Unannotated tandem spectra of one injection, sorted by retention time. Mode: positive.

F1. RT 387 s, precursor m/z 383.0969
main peaks: 381.1280 225.0600 199.0432 149.0600 105.0330
other peaks: 383.0979 355.1015 249.0915 235.1458 215.0947 214.0348 207.0478 207.0203 150.0632

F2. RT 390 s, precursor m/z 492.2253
main peaks: 373.2214 334.0955 326.1595 149.0577
other peaks: 477.1089 475.1060 371.2059 355.2164 337.1007 335.1717 326.6634 267.0528 150.0624 105.0344

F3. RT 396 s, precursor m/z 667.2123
main peaks: 338.1042 337.1035 233.0685
other peaks: 665.3925 665.3602 371.2135 355.2422 353.0923 339.2514 338.2264 337.2320 325.2384 293.2097 247.0822

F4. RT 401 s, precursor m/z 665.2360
main peaks: 352.1221 351.1196 337.1036
other peaks: 663.4315 367.2285 350.2076 349.1826 339.1082 338.1050 337.2351 296.1216 293.2107 227.1260 141.1149

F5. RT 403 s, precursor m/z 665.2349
main peaks: 352.1234 351.1181 338.1067 337.1041
other peaks: 663.3946 365.1279 353.1283 351.2025 339.1118

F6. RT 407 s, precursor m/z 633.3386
main peaks: 365.1344 337.1031 319.2229
other peaks: 546.9943 366.1362 338.1066 321.2308 320.2327 309.2000 291.2333 247.2023 177.1135 163.1130 133.0845

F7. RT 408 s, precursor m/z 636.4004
main peaks: 366.1397 365.1364 337.1038 320.2328 319.2228 309.1988 247.2049 188.1021 177.1115 133.0854
other peaks: 633.3775 338.1039 319.1890 291.2296

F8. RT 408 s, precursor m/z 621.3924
main peaks: 338.1064 337.1024 291.2298 177.1076 133.0862
other peaks: 619.3939 619.3407 495.2539 347.1645 309.1927 307.2244 292.2348 117.1049 89.0616

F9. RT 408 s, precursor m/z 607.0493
main peaks: 409.3453 365.1292 338.1055 337.1033 291.2317 177.1112
other peaks: 505.2788 451.2280 407.2108 366.1420 247.1980 221.1368 165.0924 133.0853

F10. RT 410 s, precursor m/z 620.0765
main peaks: 338.1087 337.1046
other peaks: 496.2567 451.2291 365.1343 291.2349 283.1781 247.2070 225.1301 221.1396 217.1202 177.1144 133.0845 89.0592

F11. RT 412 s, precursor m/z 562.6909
main peaks: 495.2518 451.2286 407.2002 363.1818 337.0987 292.2328 291.2296 247.2047 221.1392 177.1110 165.0892 133.0854 131.0729 89.0600

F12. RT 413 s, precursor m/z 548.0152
main peaks: 451.2277 407.2015 338.1094 337.1031 291.2302 247.2057 221.1402 177.1119 133.0853 121.0649 89.0630
other peaks: 283.1757 166.0898 131.0683

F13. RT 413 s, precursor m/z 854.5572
main peaks: 854.5541 667.4193 365.1379 291.2264 177.1104 175.1021 133.0844
other peaks: 851.5993 846.0328 327.2100 295.6892 247.2088 221.1379 89.0552

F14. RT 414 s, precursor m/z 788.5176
main peaks: 788.5198 780.0042 445.2376 291.2307 283.1729 247.2014 243.1508 221.1397 210.1155 184.0751 177.1118 175.0956 133.0850 117.0917

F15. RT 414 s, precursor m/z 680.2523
main peaks: 365.1352 338.1064 337.1033
other peaks: 367.1402 366.1380

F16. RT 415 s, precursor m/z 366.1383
main peaks: 366.1379 328.1974 310.1996 255.1605 237.9173 225.0856 167.0170 166.0648 164.9129 146.9984 144.9573 134.9922 106.0413 105.0371

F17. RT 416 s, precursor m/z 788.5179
main peaks: 788.5193 445.2337 327.2017 291.2321 283.1764 265.1619 255.1556 247.2059 221.1396 219.1247 184.0743 177.1097 167.1073 133.0856

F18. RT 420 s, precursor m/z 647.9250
main peaks: 337.1024 133.0850
other peaks: 628.4715 365.1336 338.1065 292.2328 291.2335 283.1770 265.1645 247.2023 221.1365 177.1113 165.0899 149.0567

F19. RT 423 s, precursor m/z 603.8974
main peaks: 366.1387 365.1344 261.1080 133.0845
other peaks: 570.3336 337.1104 291.2292 263.1182 262.1118 247.2003 221.1371 177.1107 175.1031 89.0617

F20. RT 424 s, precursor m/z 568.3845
main peaks: 451.2304 365.1310 353.2167 291.2285 283.1720 247.2032 193.0858 177.1121 165.0905 149.0579 133.0849 121.0654 102.0669 89.0613

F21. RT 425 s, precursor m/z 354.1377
main peaks: 199.0452 163.0744 105.0335
other peaks: 343.1033 338.2043 337.2035 327.0822 325.0928 303.0676 285.0593 239.0700 181.0313 164.0809 106.0366

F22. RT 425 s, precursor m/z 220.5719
main peaks: 215.0220 197.0121 178.9993 160.9887 105.0331
other peaks: 216.0260 202.0137 199.0447 198.0185 193.0272 184.0061 132.9769 117.0030 77.0385

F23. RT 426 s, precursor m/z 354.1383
main peaks: 199.0445 163.0755 105.0333
other peaks: 343.0973 337.2002 303.0732 279.1070 267.0444 261.0965 239.0761 221.0643 164.0798 163.0192 106.0370

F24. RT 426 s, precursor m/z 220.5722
main peaks: 215.0215 202.0144 197.0105 179.0020 160.9947 105.0335
other peaks: 217.0097 216.0289 198.0204 168.9781 131.0013 121.0615 117.0357 106.0352

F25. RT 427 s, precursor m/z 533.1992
main peaks: 503.1343 363.1286 362.1268 301.1073 163.0754
other peaks: 531.3411 529.8124 522.1549 521.1481 504.1410 399.1124 365.1433 149.0570 105.0348

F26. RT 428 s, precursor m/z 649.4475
main peaks: 649.4469 365.1344
other peaks: 647.4057 647.3705 369.2026 366.1393 353.1770 345.1976 337.1050 321.2390 244.1023 163.0752 133.0857 105.0328

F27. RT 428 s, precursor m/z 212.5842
main peaks: 201.0408 200.0477 199.0437 181.0345 163.0234 105.0341
other peaks: 173.0152 145.0142 119.0334 106.0387 101.0244 97.9876 91.0563 77.0383

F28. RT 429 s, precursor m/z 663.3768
main peaks: 366.1394 365.1350
other peaks: 663.3768 661.4523 646.3666 645.3647 541.3367 383.1331 367.1401 339.2400 321.2283 319.2233 163.0747

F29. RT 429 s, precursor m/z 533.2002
main peaks: 504.1416 503.1346 362.1265 301.1081 163.0753 105.0342
other peaks: 531.3419 530.3775 522.1556 521.1485 399.1088 363.1281 164.0791 133.0884

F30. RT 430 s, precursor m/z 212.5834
main peaks: 201.0412 200.0468 199.0440 106.0378 105.0328
other peaks: 201.0628 197.0099 183.0296 181.0337 173.0975 149.0627 145.0133 143.0531 137.0429

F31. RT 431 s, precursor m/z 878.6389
main peaks: 878.6453 861.6124 177.1110 133.0872
other peaks: 876.6221 875.5306 862.6120 583.2876 365.1372 313.2629 283.1751 271.2653 221.1429 151.1110

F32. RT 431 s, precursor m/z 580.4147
main peaks: 578.3614 577.3605 577.3262 365.1292 283.1745 241.2102 221.1397 188.1047 177.1102 175.0982 133.0868
other peaks: 548.3265 375.1918 327.1961

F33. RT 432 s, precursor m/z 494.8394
main peaks: 493.3212 241.2155 221.1376 177.1113 144.0754 133.0848 105.0341 89.0596
other peaks: 492.3322 399.2683 375.1967 219.1227 166.0905 131.0696

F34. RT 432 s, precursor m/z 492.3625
main peaks: 489.3180 283.1717 239.1489 199.1290 177.1124 175.1031 133.0851 89.0604
other peaks: 490.3195 353.2267 327.1930 265.1621 263.2342 102.0635

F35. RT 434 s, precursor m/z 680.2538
main peaks: 366.1375 365.1342 337.1035
other peaks: 367.1409 341.2643 338.1075

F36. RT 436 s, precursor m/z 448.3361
main peaks: 221.1384 177.1144 133.0870 89.0605
other peaks: 446.3051 425.3189 419.2236 375.2091 369.1900 355.2107 331.1711 309.1873 239.1522 124.0836

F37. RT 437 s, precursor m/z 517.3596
main peaks: 515.3644 515.3163 333.1888 289.1674 283.1733 239.1458 221.1383 177.1117 144.0751 133.0866
other peaks: 232.1290 188.1039 178.1134 113.1331

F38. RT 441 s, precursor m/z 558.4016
main peaks: 371.2398 337.1014 227.1269 221.1349 177.1117 149.0577 133.0869
other peaks: 541.3269 539.4128 338.1069 283.1746 163.0737 134.0891 89.0589

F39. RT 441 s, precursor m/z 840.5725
main peaks: 840.5712
other peaks: 837.6149 837.5564 836.6194 820.5964 819.5846 543.3248 457.3170 427.2521 365.1351 337.1034 227.2334 177.1106 133.0923

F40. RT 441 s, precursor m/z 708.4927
main peaks: 708.4921 365.1346
other peaks: 706.4780 705.4731 366.1375 337.1031 184.0742

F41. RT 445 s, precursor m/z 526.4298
main peaks: 509.4099 494.3091 327.2043 184.0726 177.1117 133.0853 104.1086 90.0608 89.0599
other peaks: 221.1336 178.1169 175.0978 151.0958 86.1042

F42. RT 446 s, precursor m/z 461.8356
main peaks: 460.3309 459.3185 442.3232 441.3156 428.2679 341.2524 289.1652 248.2065 195.1270 177.1110 133.0853 121.1018 117.0903 89.0612

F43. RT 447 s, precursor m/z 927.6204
main peaks: 927.6182 923.6645 631.4199
other peaks: 924.6737 924.0209 923.0114 906.6469 632.4276 327.2029 319.2232 177.1081 134.0892 133.0873 117.0929

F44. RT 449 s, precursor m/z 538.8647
main peaks: 537.3297 372.2089 371.2108 355.2326 327.1970 289.1599 283.1752 241.2172 221.1392 177.1116 144.0752 133.0851 97.1019 89.0598

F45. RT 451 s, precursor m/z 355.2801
main peaks: 355.2804
other peaks: 353.1964 337.2270 329.2500 319.2076 303.1870 290.1686 261.1225 259.1348 218.0905 173.0587 137.0802 95.0872 81.0899

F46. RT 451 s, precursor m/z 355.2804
main peaks: 355.2757 337.2142 319.2059
other peaks: 285.0703 275.2050 261.1158 257.1237 215.0195 203.1797 201.0247 174.0688 145.1060 139.1156 111.1383

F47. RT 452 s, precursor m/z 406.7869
main peaks: 398.2685 391.2978 377.2239 355.2257 335.1770 291.1880 289.1611 283.1720 257.0419 241.2163 193.2015 133.0827 113.0611 89.0620

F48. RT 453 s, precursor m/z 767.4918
main peaks: 767.4876 765.5309
other peaks: 723.4564 707.4827 491.0280 475.3294 473.2209 469.3334 383.1655 366.1378 365.1375 319.2199 241.1293 184.0703

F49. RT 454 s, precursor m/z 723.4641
main peaks: 723.4620 721.4964
other peaks: 721.7979 679.4395 664.4753 663.4643 544.4185 499.3062 395.7084 371.2251 296.1999 184.0719 167.1038 85.0285

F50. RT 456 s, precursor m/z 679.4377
main peaks: 679.4384 677.4590 365.1341 337.1021
other peaks: 635.3942 516.3772 498.3858 367.1451 366.1401 355.2814 338.1062 319.2150 206.1034 184.0750

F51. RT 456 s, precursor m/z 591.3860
main peaks: 591.3844 589.3913
other peaks: 588.4070 573.3958 431.2806 412.3272 355.2141 337.1009 320.2509 311.3273 293.2047 226.1090 184.0685 121.1009

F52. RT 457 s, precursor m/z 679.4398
main peaks: 679.4385 677.4722 366.1391 365.1342 337.1028
other peaks: 635.4028 516.3844 502.3634 498.3719 356.2844 355.2848 338.1071 206.0993 133.0872

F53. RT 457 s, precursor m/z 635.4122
main peaks: 635.4108 633.4488 633.4179 337.1033
other peaks: 632.4130 591.3696 494.3167 373.2204 371.2055 365.1363 363.1646 338.1097 319.2171 291.1903

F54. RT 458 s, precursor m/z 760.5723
main peaks: 760.5729 743.5457 265.1634 184.0729 177.1133 133.0851
other peaks: 744.5593 663.4485 397.2200 329.3027 235.1161 221.1329 103.0453 89.0605

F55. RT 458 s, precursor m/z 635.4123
main peaks: 635.4113 633.4382 337.1040
other peaks: 633.7200 633.5577 633.3237 632.4191 591.3677 554.8911 338.1052 319.2130 253.1251 184.0751 95.0843

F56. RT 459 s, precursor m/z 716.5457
main peaks: 716.5513 700.5261 699.5234 329.3015 329.2675 221.1382 184.0720 183.2115 177.1104 133.0870 131.0667 99.1145 89.0588
other peaks: 283.1760

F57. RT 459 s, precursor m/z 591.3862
main peaks: 591.3887 589.4268 589.3886
other peaks: 547.3470 532.3865 531.3895 393.3507 355.2810 314.2045 311.2526 277.0960 244.1790 225.0590 125.0571

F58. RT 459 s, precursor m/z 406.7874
main peaks: 341.2022 321.1201 315.1656 302.7507 277.0994 223.1661 189.1262 181.0681 173.0974 163.0985 152.0980 149.0661 133.0865 107.0741

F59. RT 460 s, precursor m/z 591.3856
main peaks: 591.3850 589.3973
other peaks: 589.3177 588.4117 588.2994 547.3666 412.3680 365.1308 350.7273 337.1068 315.1233 243.1375 133.0970 102.0571

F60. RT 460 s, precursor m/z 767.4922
main peaks: 767.4894 765.5267
other peaks: 764.5169 753.2751 723.4442 469.2072 463.7569 355.2793 331.2332 324.2223 316.1593 279.1590 184.0726 113.1307

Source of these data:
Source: Homo sapiens
Instrument: maXis
Study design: Swab samples from pediatric cystic fibrosis patients were profiled by LC-MS/MS for metabolomics.
Clinical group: pediatric cystic fibrosis
Method: maXis LC-MS/MS
Study: Pediatric CF samples
Repository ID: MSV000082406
